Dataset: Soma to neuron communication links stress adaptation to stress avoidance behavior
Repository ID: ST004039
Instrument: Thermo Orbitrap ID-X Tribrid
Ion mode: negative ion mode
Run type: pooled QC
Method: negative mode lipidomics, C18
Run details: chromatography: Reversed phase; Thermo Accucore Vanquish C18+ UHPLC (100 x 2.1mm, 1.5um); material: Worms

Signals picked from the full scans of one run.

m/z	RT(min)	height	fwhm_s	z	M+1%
551.2706	10.83	4.5e4	18	-	-
600.5203	10.86	7.8e4	6	-	-
441.2854	10.86	7.1e4	245	-	-
836.5433	10.86	5.6e4	6	-	-
404.2003	10.86	5.3e4	142	-	-
559.2754	10.86	5.2e4	12	-	-
478.2734	10.86	4.7e4	11	-	-
802.5591	10.86	4.5e4	11	-	-
750.4626	10.89	8.6e4	6	-	-
750.5516	10.89	7.5e4	8	-	-
832.5096	10.91	3.3e5	9	1	44
808.5123	10.91	8.2e4	21	-	-
301.0927	10.91	4.5e4	79	-	-
861.5484	10.94	9.2e4	8	-	-
784.5486	10.94	5.1e4	20	-	-
840.5744	10.96	3.8e5	11	1	53
685.2564	10.96	7.5e4	6	-	-
682.2823	10.99	1.5e5	9	-	-
948.5927	10.99	1.1e5	9	1	61
425.3995	10.99	1.0e5	11	-	-
824.5438	10.99	7.2e4	9	-	-
598.5048	10.99	6.4e4	8	-	-
744.5541	11.01	4.4e4	11	-	-
700.3233	11.04	3.2e5	14	1	36
651.2513	11.04	8.1e4	9	-	-
689.4950	11.04	5.7e4	9	-	-
281.1757	11.04	5.3e4	67	-	-
779.5417	11.04	5.2e4	6	-	-
399.3111	11.04	4.4e4	73	-	-
439.3425	11.04	4.3e4	31	-	-
716.5229	11.06	8.0e4	9	-	-
699.4961	11.09	3.3e5	9	-	-
960.5929	11.09	2.5e5	12	1	59
864.5747	11.09	1.7e5	12	1	51
487.2181	11.09	7.6e4	293	-	-
804.5524	11.09	7.0e4	11	-	-
854.5464	11.09	5.3e4	9	-	-
499.3272	11.09	4.7e4	46	-	-
281.1029	11.09	4.7e4	73	-	-
389.2540	11.09	4.7e4	37	-	-
